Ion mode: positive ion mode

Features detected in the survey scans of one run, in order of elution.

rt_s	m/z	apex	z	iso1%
1024	102.088	2.3e1	-	-
1024	391.293	2.2e1	-	-
1025	510.500	6.2e1	-	-
1025	674.649	5.9e1	-	-
1025	525.514	5.0e1	-	-
1025	770.844	4.2e1	-	-
1025	802.791	3.8e1	-	-
1025	589.543	3.7e1	-	-
1025	698.651	2.5e1	-	-
1025	313.238	2.0e1	-	-
1025	456.460	1.6e1	-	-
1025	637.641	5.1e1	-	-
1025	692.707	4.2e1	-	-
1025	651.664	4.1e1	-	-
1025	702.691	4.0e1	-	-
1025	601.545	3.6e1	-	-
1025	401.931	3.2e1	-	-
1025	545.497	3.0e1	-	-
1025	542.559	2.9e1	-	-
1025	500.522	2.7e1	-	-
1025	938.766	2.0e1	-	-
1025	834.730	1.8e1	-	-
1025	707.496	1.7e1	-	-
1025	462.851	1.4e1	-	-
1025	729.691	1.3e1	-	-
1025	229.139	1.2e1	-	-
1026	656.607	5.4e1	-	-
1026	575.537	3.7e1	-	-
1026	625.633	3.2e1	-	-
1026	556.573	3.2e1	-	-
1026	587.523	3.0e1	-	-
1026	694.738	2.1e1	-	-
1026	809.855	2.1e1	-	-
1026	371.277	2.0e1	-	-
1026	438.385	1.8e1	-	-
1026	217.104	1.6e1	-	-
1026	697.631	1.6e1	-	-
1026	909.790	1.1e1	-	-
1026	635.626	5.8e1	-	-
1026	663.655	5.4e1	-	-
1026	600.543	4.9e1	-	-
1026	569.571	4.1e1	-	-
1026	385.290	3.1e1	-	-
1026	514.521	3.0e1	-	-
1026	741.880	2.1e1	-	-
1026	476.420	1.8e1	-	-
1026	483.459	1.3e1	-	-
1027	498.902	6.3e1	-	-
1027	603.554	4.4e1	-	-
1027	498.508	3.9e1	-	-
1027	675.659	3.2e1	-	-
1027	598.516	3.1e1	-	-
1027	400.313	1.7e1	-	-
1027	672.646	6.2e1	-	-
1027	619.601	5.7e1	-	-
1027	546.497	5.5e1	-	-
1027	611.630	4.0e1	-	-
1027	492.448	2.8e1	-	-
1027	713.686	1.3e1	-	-
1028	595.596	6.4e1	-	-
1028	619.590	5.7e1	-	-
1028	614.564	5.5e1	-	-
1028	537.513	4.4e1	-	-
1028	647.628	3.6e1	-	-
1028	480.452	2.8e1	-	-
1028	326.876	2.7e1	-	-
1028	605.885	2.4e1	-	-
1028	1074.716	1.2e1	-	-
1028	676.674	5.6e1	1	67
1028	498.501	3.8e1	-	-
1028	659.635	3.7e1	-	-
1028	105.954	1.7e1	-	-
1029	658.619	5.9e1	-	-
1029	674.661	5.6e1	-	-
1029	561.510	3.3e1	-	-
1029	530.465	2.5e1	-	-
1029	468.443	2.4e1	-	-
1029	141.960	2.2e1	-	-
1029	186.149	2.0e1	-	-
1029	766.704	1.3e1	-	-
1029	541.547	3.4e1	-	-
1029	401.938	3.3e1	-	-
1029	786.789	1.4e1	-	-
1030	577.553	5.6e1	-	-
1030	469.919	4.9e1	-	-
1030	685.655	3.1e1	-	-
1030	478.436	2.9e1	-	-
1030	499.504	2.4e1	-	-
1030	357.257	2.2e1	-	-
1030	488.359	1.8e1	-	-
1030	481.440	1.2e1	-	-
1030	638.649	6.8e1	-	-
1030	567.566	5.5e1	-	-
1030	642.602	5.0e1	-	-
1030	673.642	3.0e1	-	-
1030	659.623	2.8e1	-	-
1030	521.479	2.5e1	-	-
1031	664.670	6.4e1	1	54
1031	531.388	6.2e1	-	-
1031	680.482	5.9e1	-	-
1031	572.513	4.6e1	1	49
1031	544.485	3.7e1	-	-
1031	341.266	2.5e1	-	-
1031	736.535	1.5e1	-	-
1031	545.383	1.2e1	-	-
1031	742.497	6.3e1	-	-
1031	621.617	6.2e1	-	-
1031	753.420	6.1e1	-	-
1031	563.536	3.7e1	-	-
1031	777.541	2.9e1	-	-
1031	1042.794	2.4e1	-	-
1031	519.469	2.1e1	-	-
1031	502.420	2.0e1	-	-
1031	217.107	1.3e1	-	-
1032	579.574	6.0e1	-	-
1032	512.508	5.9e1	-	-
1032	577.542	5.2e1	-	-
1032	457.343	2.1e1	-	-
1032	748.527	2.1e1	-	-
1032	613.532	1.8e1	-	-
1032	607.596	6.3e1	-	-
1032	1083.764	5.9e1	-	-
1032	591.571	5.6e1	-	-
1032	597.612	5.5e1	-	-
1032	558.514	4.2e1	-	-
1032	686.661	4.0e1	-	-
1032	518.459	2.9e1	-	-
1032	712.666	2.8e1	-	-
1032	809.851	2.5e1	-	-
1032	544.474	2.5e1	-	-
1032	470.476	1.9e1	-	-
1032	407.335	1.8e1	-	-
1033	146.982	5.3e1	-	-
1033	1083.790	4.4e1	1	84
1033	637.650	4.1e1	-	-
1033	587.533	2.6e1	-	-
1033	628.583	4.6e1	-	-
1033	770.858	4.5e1	-	-
1033	670.623	4.3e1	-	-
1033	838.832	4.1e1	-	-
1033	906.824	3.2e1	-	-
1033	466.432	2.7e1	-	-
1034	634.876	6.1e1	-	-
1034	619.597	5.7e1	-	-
1034	702.683	3.5e1	-	-
1034	575.407	3.2e1	-	-
1034	673.891	3.1e1	-	-
1034	1142.728	1.6e1	-	-
1035	647.629	4.3e1	-	-
1035	555.561	4.1e1	-	-
1035	556.565	3.6e1	-	-
1035	677.670	3.4e1	-	-
1035	603.564	3.2e1	-	-
1035	682.594	2.6e1	-	-
1035	877.837	2.4e1	-	-
1035	495.462	2.3e1	-	-
1035	513.534	1.9e1	-	-
1035	486.501	1.7e1	-	-
1035	1081.809	1.1e1	-	-
1035	530.469	3.4e1	-	-
1035	511.506	3.0e1	-	-
1035	693.703	2.1e1	-	-
1036	338.346	5.6e1	-	-
1036	498.506	4.8e1	-	-
1036	129.989	4.3e1	-	-
1036	802.775	3.3e1	-	-
1036	605.903	3.2e1	-	-
1036	689.660	3.0e1	-	-
1036	385.285	2.6e1	-	-
1036	170.095	1.8e1	-	-
1036	146.978	4.6e1	-	-
1036	539.538	4.1e1	-	-
1036	525.521	4.0e1	-	-
1036	663.656	3.9e1	-	-
1036	518.466	3.5e1	-	-
1036	488.378	3.1e1	-	-
1036	544.486	3.0e1	-	-
1036	509.487	2.9e1	-	-
1036	357.263	2.1e1	-	-
1036	707.115	2.0e1	-	-
1036	712.227	2.0e1	-	-
1036	486.501	1.7e1	-	-
1037	579.559	6.7e1	-	-
1037	688.666	6.3e1	-	-
1037	413.272	5.8e1	-	-
1037	563.527	4.9e1	-	-
1037	406.333	4.8e1	-	-
1037	583.600	4.6e1	-	-
1037	558.507	3.6e1	-	-
1037	679.691	3.1e1	-	-
1037	541.551	2.8e1	-	-
1037	959.580	2.1e1	-	-
1037	1106.701	1.2e1	-	-
1037	770.845	6.3e1	-	-
1037	656.609	5.8e1	-	-
1037	512.516	5.3e1	-	-
1037	691.154	4.2e1	-	-
1037	561.524	3.3e1	-	-
1037	545.476	2.1e1	-	-
1037	536.875	1.6e1	-	-
1037	710.636	1.6e1	-	-
1038	355.281	4.2e1	-	-
1038	1006.763	1.9e1	-	-
1038	147.933	1.7e1	-	-
1038	707.725	1.6e1	-	-
1038	496.483	5.3e1	-	-
1038	672.640	5.2e1	-	-
1038	701.222	5.2e1	-	-
1038	692.692	4.2e1	-	-
1038	680.695	3.5e1	1	64
1038	639.658	3.0e1	-	-
1038	452.412	2.8e1	-	-
1038	705.129	2.4e1	-	-
1038	527.409	1.6e1	-	-
1038	415.285	1.5e1	-	-
1039	660.647	6.4e1	-	-
1039	600.531	4.8e1	-	-
1039	589.546	3.8e1	-	-
1039	877.849	2.6e1	-	-
1039	703.697	2.2e1	-	-
1039	724.664	1.2e1	-	-
1039	642.602	5.2e1	-	-
1039	506.468	4.0e1	-	-
1039	704.699	3.4e1	1	56
1039	516.442	2.9e1	-	-
1039	514.536	2.3e1	-	-
1039	703.709	2.0e1	-	-
1040	605.571	6.4e1	-	-
1040	569.585	4.9e1	-	-
1040	1004.246	2.9e1	-	-
1040	730.716	2.4e1	-	-
1040	658.623	6.1e1	1	51
1040	674.644	5.6e1	-	-
1040	698.666	3.2e1	-	-
1040	535.493	3.0e1	-	-
1040	466.440	2.5e1	-	-
1040	400.317	2.4e1	-	-
1040	513.534	2.3e1	-	-
1040	464.418	1.9e1	-	-
1040	407.336	1.4e1	-	-
1041	642.591	5.0e1	-	-
1041	661.643	4.6e1	-	-
1041	355.288	4.3e1	-	-
1041	906.821	3.8e1	-	-
1041	654.602	3.4e1	-	-
1041	611.631	4.4e1	-	-
1041	665.678	3.2e1	-	-
1041	217.108	1.4e1	-	-
1042	487.365	5.0e1	-	-
1042	614.566	5.0e1	-	-
1042	494.466	4.7e1	-	-
1042	589.552	4.1e1	-	-
1042	741.870	3.4e1	-	-
1042	702.673	3.1e1	-	-
1042	732.733	2.4e1	-	-
1042	438.398	2.2e1	-	-
1042	339.341	1.4e1	-	-
1042	751.495	1.3e1	-	-
1042	621.612	6.7e1	-	-
1042	553.548	5.6e1	-	-
1042	686.657	5.4e1	-	-
1042	688.676	4.6e1	-	-
1042	645.617	3.9e1	-	-
1042	569.574	3.8e1	-	-
1042	561.510	3.3e1	-	-
1042	675.659	3.2e1	-	-
1042	523.509	2.9e1	-	-
1042	639.647	2.7e1	-	-
1042	587.532	2.3e1	-	-
1042	497.486	2.3e1	-	-
1042	902.715	1.5e1	-	-
1043	579.567	5.9e1	-	-
1043	649.645	5.0e1	-	-
1043	690.673	4.9e1	-	-
1043	663.672	4.2e1	-	-
1043	549.515	3.9e1	-	-
1043	974.814	3.0e1	-	-
1043	671.618	2.6e1	-	-
1043	708.723	2.5e1	-	-
1043	149.934	2.4e1	-	-
1043	493.446	1.9e1	-	-
1043	619.429	1.9e1	-	-
1043	644.908	1.7e1	-	-
1043	327.244	1.6e1	-	-
1043	414.273	1.4e1	-	-
1043	443.329	5.9e1	-	-
1043	601.538	4.0e1	-	-
1043	712.679	3.3e1	-	-
1043	479.438	1.6e1	-	-
1044	574.524	6.2e1	-	-
1044	487.354	5.1e1	-	-
1044	611.621	4.8e1	-	-
1044	691.691	2.3e1	-	-
1044	197.976	1.4e1	-	-
1044	740.720	1.4e1	-	-
1044	670.637	4.4e1	-	-
1044	563.535	4.4e1	-	-
1044	532.481	4.3e1	-	-
1044	492.456	3.4e1	-	-
1044	629.571	3.4e1	-	-
1044	657.613	3.2e1	-	-
1044	615.562	3.1e1	-	-
1044	528.551	3.1e1	-	-
1044	313.235	2.5e1	-	-
1044	689.674	2.4e1	-	-
1044	777.572	2.3e1	-	-
1044	486.488	1.7e1	-	-
1045	593.584	6.7e1	-	-
1045	635.633	5.4e1	-	-
1045	661.652	4.3e1	-	-
1045	702.688	4.3e1	-	-
1045	541.552	3.8e1	-	-
1045	531.394	3.8e1	-	-
1045	484.489	3.7e1	-	-
1045	558.499	3.4e1	-	-
1045	544.476	3.4e1	-	-
1045	490.432	2.6e1	-	-
1045	1074.750	1.8e1	-	-
1045	770.847	6.7e1	1	26
1045	588.549	6.7e1	-	-
1045	673.890	3.8e1	-	-
1045	605.901	3.0e1	-	-
1045	573.501	2.8e1	-	-
1045	693.709	2.4e1	-	-
1045	147.931	2.3e1	-	-
1045	456.443	1.9e1	-	-
1046	676.670	6.6e1	-	-
1046	634.883	5.7e1	-	-
1046	555.568	4.2e1	-	-
1046	466.444	3.9e1	-	-
1046	542.554	3.7e1	-	-
1046	494.472	3.6e1	-	-
1046	575.533	3.6e1	-	-
1046	511.502	3.5e1	-	-
1046	524.824	1.1e1	-	-
1046	652.670	5.2e1	-	-
1046	482.458	3.6e1	-	-
1046	355.281	3.5e1	-	-
1046	643.610	2.5e1	-	-
1046	468.452	2.4e1	-	-
1046	304.981	2.2e1	-	-
1046	763.514	2.1e1	-	-
1046	141.958	1.9e1	-	-
1047	600.548	5.6e1	-	-
1047	649.632	3.6e1	-	-
1047	149.929	3.0e1	-	-
1047	438.405	1.7e1	-	-
1047	609.609	5.5e1	-	-
1047	530.472	2.8e1	-	-
1047	766.725	1.3e1	-	-
1048	605.588	5.2e1	-	-
1048	539.536	4.6e1	-	-
1048	399.307	4.1e1	-	-
1048	640.565	3.5e1	-	-
1048	326.876	2.8e1	-	-
1048	698.659	2.7e1	-	-
1048	495.470	2.2e1	-	-
1048	742.718	2.0e1	-	-
1048	443.336	4.9e1	-	-
1048	645.607	3.8e1	-	-
1048	525.523	3.5e1	-	-
1048	537.908	3.3e1	-	-
1048	682.633	3.2e1	-	-
1049	674.661	5.7e1	-	-
1049	591.566	5.3e1	-	-
1049	506.466	4.8e1	-	-
1049	617.576	4.3e1	-	-
1049	406.329	4.3e1	-	-
1049	663.665	4.1e1	-	-
1049	105.957	1.7e1	-	-
1049	462.853	1.5e1	-	-
1049	546.499	6.5e1	-	-
1049	647.620	5.1e1	-	-
1049	482.467	4.1e1	-	-
1049	665.672	4.1e1	-	-
1049	523.499	3.8e1	-	-
1050	686.652	5.4e1	-	-
1050	690.694	5.2e1	-	-
1050	688.676	5.2e1	-	-
1050	603.565	4.6e1	-	-
1050	692.687	4.0e1	-	-
1050	643.587	3.3e1	-	-
1050	668.625	3.1e1	-	-
1050	679.685	3.0e1	-	-
1050	676.664	5.4e1	-	-
1050	625.644	3.5e1	-	-
1050	484.483	3.0e1	-	-
1050	527.533	2.8e1	-	-
1050	385.295	2.7e1	-	-
1050	514.539	2.3e1	-	-
1050	393.300	1.6e1	-	-
1051	512.519	5.7e1	-	-
1051	637.635	3.9e1	-	-
1051	651.668	3.5e1	-	-
1051	506.474	3.3e1	-	-
1051	704.706	3.2e1	-	-
1051	734.800	2.6e1	-	-
1051	464.422	2.0e1	-	-
1051	447.900	1.2e1	-	-
1051	581.582	6.2e1	-	-
